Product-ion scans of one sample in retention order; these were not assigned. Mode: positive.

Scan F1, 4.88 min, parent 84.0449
top [50-100%]: 84.0448 | high [20-50%]: 56.0502 | low [0-5%]: 70.9488 67.0548 57.0707

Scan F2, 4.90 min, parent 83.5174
top [50-100%]: 56.0502 | mid [5-20%]: 63.0938 58.9729 52.9642

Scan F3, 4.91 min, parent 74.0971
top [50-100%]: 74.0970 | high [20-50%]: 56.0502 | mid [5-20%]: 57.0342 | low [0-5%]: 57.0706

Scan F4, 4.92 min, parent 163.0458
top [50-100%]: 163.0457 140.0297 | high [20-50%]: 139.9820 | mid [5-20%]: 138.0342 122.0192 116.9664 105.0339 84.9602 80.9455

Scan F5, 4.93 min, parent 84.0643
top [50-100%]: 56.0502

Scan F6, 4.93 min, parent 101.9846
top [50-100%]: 79.0184 56.9655 | high [20-50%]: 88.0235 | mid [5-20%]: 70.0131

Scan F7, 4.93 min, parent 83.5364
top [50-100%]: 70.8194 56.0503 | high [20-50%]: 61.7227 54.3115 | mid [5-20%]: 63.7364

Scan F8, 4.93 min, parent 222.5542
top [50-100%]: 199.9965 176.9805 | high [20-50%]: 56.9655 | mid [5-20%]: 202.0387 194.9913 188.0230 181.9858 158.9695 103.0069 54.0346

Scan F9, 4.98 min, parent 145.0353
top [50-100%]: 122.0193 | mid [5-20%]: 145.0351 121.9662 97.0079 78.9975 | low [0-5%]: 104.0088 60.9871

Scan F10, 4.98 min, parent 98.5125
top [50-100%]: 56.9655

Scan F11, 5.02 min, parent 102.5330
top [50-100%]: 56.9655 | high [20-50%]: 88.0235 79.0184 | mid [5-20%]: 70.0131

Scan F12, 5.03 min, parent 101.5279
top [50-100%]: 79.0183 56.9655 | mid [5-20%]: 88.0235 70.0131

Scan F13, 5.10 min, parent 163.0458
top [50-100%]: 163.0457 140.0297 | high [20-50%]: 139.9820 | mid [5-20%]: 138.0342 122.0191 116.9663 84.9598 80.9456 | low [0-5%]: 105.0337

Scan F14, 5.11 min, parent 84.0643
top [50-100%]: 56.0502 | low [0-5%]: 67.0549

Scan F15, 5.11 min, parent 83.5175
top [50-100%]: 56.0501 | mid [5-20%]: 69.7840 63.6447 59.3311 55.9503

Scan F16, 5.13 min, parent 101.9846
top [50-100%]: 79.0184 56.9655 | high [20-50%]: 88.0235 | mid [5-20%]: 70.0131

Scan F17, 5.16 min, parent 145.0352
top [50-100%]: 122.0192 | mid [5-20%]: 145.0351 97.0078 78.9975 | low [0-5%]: 121.9663 104.0086 60.9871

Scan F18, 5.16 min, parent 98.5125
top [50-100%]: 56.9655

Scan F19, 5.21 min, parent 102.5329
top [50-100%]: 79.0184 56.9655 | high [20-50%]: 88.0235 | mid [5-20%]: 70.0131

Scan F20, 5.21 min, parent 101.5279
top [50-100%]: 79.0183 56.9655 | mid [5-20%]: 88.0235 70.0131

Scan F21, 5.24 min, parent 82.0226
top [50-100%]: 56.9655 | low [0-5%]: 79.9242 67.0423

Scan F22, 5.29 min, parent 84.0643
top [50-100%]: 56.0502

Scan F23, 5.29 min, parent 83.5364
top [50-100%]: 56.0501 | mid [5-20%]: 72.3948 59.1840

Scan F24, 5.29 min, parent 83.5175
top [50-100%]: 56.0502 | high [20-50%]: 71.1815 63.1097 55.0550 52.5947 51.1218

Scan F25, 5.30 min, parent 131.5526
top [50-100%]: 122.0193 99.0036 86.0968 | mid [5-20%]: 97.0079 78.9976 | low [0-5%]: 104.0088 80.9930 69.0703 60.9870

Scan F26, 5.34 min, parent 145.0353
top [50-100%]: 122.0193 | mid [5-20%]: 145.0351 121.9662 97.0079 78.9976 | low [0-5%]: 104.0090 60.9871

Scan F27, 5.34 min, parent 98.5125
top [50-100%]: 56.9655

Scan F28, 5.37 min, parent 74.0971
top [50-100%]: 74.0970 | mid [5-20%]: 57.0343 56.0502 | low [0-5%]: 57.0705

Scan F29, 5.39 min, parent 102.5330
top [50-100%]: 56.9655 | high [20-50%]: 79.0183 | mid [5-20%]: 88.0237 70.0132

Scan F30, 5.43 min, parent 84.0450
top [50-100%]: 84.0449 | high [20-50%]: 56.0502

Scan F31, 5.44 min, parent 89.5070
top [50-100%]: 72.0813 | mid [5-20%]: 72.0449 70.4252 70.4215 61.0289

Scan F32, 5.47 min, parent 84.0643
top [50-100%]: 56.0502

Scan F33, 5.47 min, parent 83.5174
top [50-100%]: 70.9025 70.8987 56.0502 | high [20-50%]: 79.0387 60.9234

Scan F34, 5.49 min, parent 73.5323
top [50-100%]: 56.0502 | high [20-50%]: 57.0342 | mid [5-20%]: 63.6880 62.7839 55.0550 50.0352

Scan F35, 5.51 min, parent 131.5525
top [50-100%]: 122.0193 86.0969 | high [20-50%]: 99.0036 | mid [5-20%]: 97.0080 78.9976 | low [0-5%]: 104.0087 80.9932 69.0705 60.9871

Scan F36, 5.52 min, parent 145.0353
top [50-100%]: 122.0193 | mid [5-20%]: 145.0351 121.9664 97.0079 78.9975 60.9871 | low [0-5%]: 104.0087 62.9297

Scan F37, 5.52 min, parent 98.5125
top [50-100%]: 56.9655

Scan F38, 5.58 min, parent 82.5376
top [50-100%]: 71.1256 55.0550 | high [20-50%]: 56.9654 51.5239

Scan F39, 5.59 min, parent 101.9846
top [50-100%]: 56.9655 | high [20-50%]: 88.0235 79.0184 | mid [5-20%]: 70.0131

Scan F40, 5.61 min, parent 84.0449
top [50-100%]: 84.0448 | high [20-50%]: 56.0502 | low [0-5%]: 67.0548

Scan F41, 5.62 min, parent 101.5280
top [50-100%]: 79.0183 56.9655 | mid [5-20%]: 88.0235 70.0131

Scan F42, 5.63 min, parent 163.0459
top [50-100%]: 163.0457 140.0297 | mid [5-20%]: 139.9820 138.0341 122.0191 116.9665 105.0335 80.9454 | low [0-5%]: 84.9602

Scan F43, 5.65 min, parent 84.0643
top [50-100%]: 56.0502

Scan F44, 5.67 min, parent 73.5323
top [50-100%]: 57.0342 56.0502 | mid [5-20%]: 70.8357 70.8322 56.0584 55.9637 55.0551

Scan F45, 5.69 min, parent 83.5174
top [50-100%]: 69.4716 | high [20-50%]: 56.0502 | mid [5-20%]: 70.2342 65.3042

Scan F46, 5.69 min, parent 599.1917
top [50-100%]: 137.0596 | high [20-50%]: 449.1221 | mid [5-20%]: 351.0852 313.0698 301.0696 298.0468 161.0591 109.0648 70.0069 | low [0-5%]: 475.1363

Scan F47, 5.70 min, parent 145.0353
top [50-100%]: 122.0193 | mid [5-20%]: 145.0352 121.9662 97.0079 78.9975 | low [0-5%]: 104.0087 62.9297 60.9871

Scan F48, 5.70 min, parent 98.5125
top [50-100%]: 56.9655 | low [0-5%]: 70.0658

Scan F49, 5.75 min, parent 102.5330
top [50-100%]: 56.9655 | high [20-50%]: 88.0234 79.0183 | mid [5-20%]: 70.0130

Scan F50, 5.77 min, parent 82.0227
top [50-100%]: 56.9655 | mid [5-20%]: 71.3032 67.5104 | low [0-5%]: 51.6060

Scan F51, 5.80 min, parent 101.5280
top [50-100%]: 79.0183 56.9655 | mid [5-20%]: 88.0235 70.0131 | low [0-5%]: 59.0610

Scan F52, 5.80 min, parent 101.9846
top [50-100%]: 56.9655 | high [20-50%]: 88.0235 79.0183 | mid [5-20%]: 70.0131

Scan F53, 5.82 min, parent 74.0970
top [50-100%]: 74.0969 | high [20-50%]: 56.0502 | mid [5-20%]: 57.0342 | low [0-5%]: 65.9470 57.0706 56.0178

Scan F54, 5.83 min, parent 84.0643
top [50-100%]: 56.0502 | low [0-5%]: 67.0548

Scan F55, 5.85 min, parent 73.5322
top [50-100%]: 56.0501 | high [20-50%]: 70.8340 57.0341 | mid [5-20%]: 70.8374 53.3408

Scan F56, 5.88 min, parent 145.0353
top [50-100%]: 122.0193 | high [20-50%]: 145.0352 | mid [5-20%]: 121.9662 97.0079 78.9976 | low [0-5%]: 104.0088 62.9297 60.9871

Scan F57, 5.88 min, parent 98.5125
top [50-100%]: 56.9655 | low [0-5%]: 70.0657

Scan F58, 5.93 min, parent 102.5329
top [50-100%]: 56.9655 | high [20-50%]: 79.0183 | mid [5-20%]: 88.0235 70.0131

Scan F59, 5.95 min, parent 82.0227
top [50-100%]: 56.9655 | mid [5-20%]: 79.0184 76.5155 71.5103 71.3024 67.5105 67.1514 | low [0-5%]: 51.2882

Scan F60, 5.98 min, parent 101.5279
top [50-100%]: 56.9655 | high [20-50%]: 79.0183 | mid [5-20%]: 88.0235 70.0131 | low [0-5%]: 59.0610

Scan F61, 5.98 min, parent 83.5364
top [50-100%]: 56.0503 | high [20-50%]: 67.0268 59.0300

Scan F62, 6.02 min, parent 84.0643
top [50-100%]: 56.0502 | mid [5-20%]: 70.8924 | low [0-5%]: 67.0546

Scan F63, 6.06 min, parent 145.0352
top [50-100%]: 122.0193 | high [20-50%]: 145.0351 | mid [5-20%]: 121.9662 97.0079 78.9976 | low [0-5%]: 104.0088 62.9297 60.9871

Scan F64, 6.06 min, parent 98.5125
top [50-100%]: 56.9655 | low [0-5%]: 70.0658

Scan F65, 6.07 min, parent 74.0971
top [50-100%]: 74.0969 | mid [5-20%]: 57.0341 56.0502 | low [0-5%]: 65.9009 59.9250 57.0706

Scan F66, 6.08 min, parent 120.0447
top [50-100%]: 102.0915 | mid [5-20%]: 120.0445 92.0495 92.0332

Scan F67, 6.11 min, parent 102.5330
top [50-100%]: 56.9655 | high [20-50%]: 88.0235 79.0184 | mid [5-20%]: 70.0131

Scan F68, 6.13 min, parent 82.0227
top [50-100%]: 56.9655 | mid [5-20%]: 76.5157 71.3021 67.5106 61.7232 54.1249

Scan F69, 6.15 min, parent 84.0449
top [50-100%]: 84.0448 | high [20-50%]: 56.0502 | low [0-5%]: 71.0683

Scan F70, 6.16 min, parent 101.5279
top [50-100%]: 56.9655 | high [20-50%]: 79.0183 | mid [5-20%]: 88.0235 70.0131 | low [0-5%]: 59.0610

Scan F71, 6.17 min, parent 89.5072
top [50-100%]: 72.0813 | mid [5-20%]: 72.0449 61.0292

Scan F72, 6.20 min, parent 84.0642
top [50-100%]: 56.0501 | low [0-5%]: 67.0548

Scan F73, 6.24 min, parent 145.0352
top [50-100%]: 122.0192 | high [20-50%]: 145.0351 | mid [5-20%]: 121.9662 97.0079 78.9975 62.9297 | low [0-5%]: 104.0087 60.9871

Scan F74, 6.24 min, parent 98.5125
top [50-100%]: 56.9655 | mid [5-20%]: 70.0656 | low [0-5%]: 57.0455

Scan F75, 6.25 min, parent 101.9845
top [50-100%]: 79.0183 56.9655 | mid [5-20%]: 88.0235 70.0131

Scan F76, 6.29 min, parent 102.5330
top [50-100%]: 56.9655 | high [20-50%]: 79.0184 | mid [5-20%]: 88.0236 70.0131

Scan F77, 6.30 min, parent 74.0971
top [50-100%]: 74.0970 | mid [5-20%]: 57.0343 56.0502 | low [0-5%]: 57.0707

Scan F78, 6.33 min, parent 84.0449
top [50-100%]: 84.0448 | high [20-50%]: 56.0502 | low [0-5%]: 67.0550

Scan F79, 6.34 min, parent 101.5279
top [50-100%]: 56.9655 | high [20-50%]: 79.0183 | mid [5-20%]: 88.0235 70.0131 | low [0-5%]: 59.0610

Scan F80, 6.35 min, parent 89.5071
top [50-100%]: 72.0813 | mid [5-20%]: 72.0450 61.0292 | low [0-5%]: 70.0658

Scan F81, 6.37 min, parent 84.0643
top [50-100%]: 56.0502

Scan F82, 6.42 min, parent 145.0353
top [50-100%]: 122.0193 | high [20-50%]: 145.0352 121.9662 | mid [5-20%]: 97.0079 78.9976 62.9297 | low [0-5%]: 140.0300 104.0088 103.9557 60.9872

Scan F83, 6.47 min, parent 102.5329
top [50-100%]: 56.9655 | high [20-50%]: 88.0236 79.0184 | mid [5-20%]: 70.0130

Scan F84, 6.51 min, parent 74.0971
top [50-100%]: 74.0969 | mid [5-20%]: 57.0341 56.0502 | low [0-5%]: 57.0705 57.0453

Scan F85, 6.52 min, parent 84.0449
top [50-100%]: 84.0448 | high [20-50%]: 56.0502 | low [0-5%]: 57.0705

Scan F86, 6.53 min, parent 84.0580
top [50-100%]: 84.0560 56.0502 | low [0-5%]: 67.0549

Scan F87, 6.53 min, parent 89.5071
top [50-100%]: 72.0813 | mid [5-20%]: 72.0449 61.0291 | low [0-5%]: 70.0659

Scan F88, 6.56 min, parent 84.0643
top [50-100%]: 56.0502 | low [0-5%]: 67.0546

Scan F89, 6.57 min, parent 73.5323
top [50-100%]: 56.0502 | high [20-50%]: 70.8350 | mid [5-20%]: 70.8315 69.6596 59.8101 57.0342 56.8368 56.0583

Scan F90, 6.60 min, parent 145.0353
top [50-100%]: 122.0193 | high [20-50%]: 145.0351 121.9661 | mid [5-20%]: 97.0079 78.9975 62.9297 | low [0-5%]: 104.0090 103.9557 60.9870

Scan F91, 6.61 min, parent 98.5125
top [50-100%]: 56.9655 | low [0-5%]: 70.0657

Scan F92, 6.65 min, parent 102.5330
top [50-100%]: 79.0184 56.9655 | mid [5-20%]: 88.0236 70.0133

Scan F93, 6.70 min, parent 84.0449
top [50-100%]: 84.0448 | high [20-50%]: 56.0502

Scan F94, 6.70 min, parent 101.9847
top [50-100%]: 79.0184 56.9655 | high [20-50%]: 88.0235 | mid [5-20%]: 70.0131

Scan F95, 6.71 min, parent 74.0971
top [50-100%]: 74.0970 | mid [5-20%]: 56.0502 | low [0-5%]: 57.0704 57.0342 57.0163

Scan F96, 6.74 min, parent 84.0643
top [50-100%]: 56.0502 | low [0-5%]: 58.9482

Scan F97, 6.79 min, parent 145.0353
top [50-100%]: 122.0193 | high [20-50%]: 145.0352 121.9662 | mid [5-20%]: 103.9555 97.0079 78.9975 62.9297 | low [0-5%]: 120.0234 104.0089 84.9600

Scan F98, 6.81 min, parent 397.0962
top [50-100%]: 91.0546 | high [20-50%]: 297.0634 | mid [5-20%]: 397.0942 302.0686 279.0534 271.0845 253.0742 197.0122 149.0484 56.9655

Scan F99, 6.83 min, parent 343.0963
top [50-100%]: 297.0640 279.0536 253.0743 56.9655 | high [20-50%]: 320.0800 302.0696 271.0848 197.0122 149.0485 | mid [5-20%]: 131.0379

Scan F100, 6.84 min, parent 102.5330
top [50-100%]: 56.9655 | high [20-50%]: 79.0184 | mid [5-20%]: 88.0237 70.0132

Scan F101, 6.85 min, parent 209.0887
top [50-100%]: 84.9601 | mid [5-20%]: 167.0127 145.0005 143.9969 125.9861 102.9706 85.9635 56.9655

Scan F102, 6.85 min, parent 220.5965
top [50-100%]: 57.0706 56.9655 | high [20-50%]: 197.0120 90.9770 | mid [5-20%]: 215.0222 179.0010 153.0259 149.0484 131.0380 130.0100

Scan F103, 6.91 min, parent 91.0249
top [50-100%]: 72.2955 65.0391 | high [20-50%]: 83.4694

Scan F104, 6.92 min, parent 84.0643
top [50-100%]: 56.0502

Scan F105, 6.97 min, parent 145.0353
top [50-100%]: 122.0193 121.9662 | high [20-50%]: 145.0351 62.9297 | mid [5-20%]: 104.0092 103.9556 97.0079 78.9976 | low [0-5%]: 140.0296 60.9872

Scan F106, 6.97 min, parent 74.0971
top [50-100%]: 74.0970 | mid [5-20%]: 57.0342 56.0502 | low [0-5%]: 71.1849 67.0830 57.0705

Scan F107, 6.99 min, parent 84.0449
top [50-100%]: 84.0448 | high [20-50%]: 56.0502

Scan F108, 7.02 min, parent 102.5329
top [50-100%]: 56.9655 | high [20-50%]: 79.0183 | mid [5-20%]: 88.0234 70.0131

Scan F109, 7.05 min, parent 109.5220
top [50-100%]: 87.0044 | mid [5-20%]: 96.0096 77.9992 | low [0-5%]: 98.0139 90.9482 86.0067 72.9375 69.0452

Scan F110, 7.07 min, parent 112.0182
top [50-100%]: 98.0076 89.0021 | high [20-50%]: 77.0133 56.9654 | mid [5-20%]: 100.0287 95.0243 86.0183 68.0080 61.0405

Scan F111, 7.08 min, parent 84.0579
top [50-100%]: 84.0559 56.0502 | low [0-5%]: 67.0550

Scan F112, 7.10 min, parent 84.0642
top [50-100%]: 56.0502 | low [0-5%]: 67.0549 57.0453

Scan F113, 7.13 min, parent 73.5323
top [50-100%]: 56.0502 | high [20-50%]: 71.5467 | mid [5-20%]: 71.5431 57.0707 57.0457 57.0341 56.0582

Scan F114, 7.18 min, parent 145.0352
top [50-100%]: 122.0193 121.9662 | high [20-50%]: 145.0351 62.9297 | mid [5-20%]: 103.9557 97.0077 78.9976 | low [0-5%]: 84.9602

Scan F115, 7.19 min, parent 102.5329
top [50-100%]: 56.9655 | high [20-50%]: 79.0184 | mid [5-20%]: 88.0235 70.0131

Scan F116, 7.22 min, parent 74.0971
top [50-100%]: 74.0969 | mid [5-20%]: 57.0342 56.0502 | low [0-5%]: 61.9473 57.0705

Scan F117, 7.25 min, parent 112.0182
top [50-100%]: 98.0076 89.0023 | high [20-50%]: 77.0131 56.9656 | mid [5-20%]: 86.0184 68.0080 61.0402 | low [0-5%]: 56.0500

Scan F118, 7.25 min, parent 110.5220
top [50-100%]: 87.0044 | high [20-50%]: 88.0046 | mid [5-20%]: 99.0140 97.0098 96.0096 88.0235 77.9991 72.9375 56.9655 | low [0-5%]: 69.0453

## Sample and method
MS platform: Q Exactive Plus
Preparation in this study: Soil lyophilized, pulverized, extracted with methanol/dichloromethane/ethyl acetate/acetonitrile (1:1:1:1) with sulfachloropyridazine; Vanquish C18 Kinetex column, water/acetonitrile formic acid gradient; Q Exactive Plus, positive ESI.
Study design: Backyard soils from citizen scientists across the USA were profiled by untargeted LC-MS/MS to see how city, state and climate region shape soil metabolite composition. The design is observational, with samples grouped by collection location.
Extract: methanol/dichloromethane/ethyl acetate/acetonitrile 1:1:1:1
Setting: city: Blue Springs
State: MO
Material: backyard soil
Method: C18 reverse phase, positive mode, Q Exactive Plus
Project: Universtiy of Oklahoma USA soils 2019
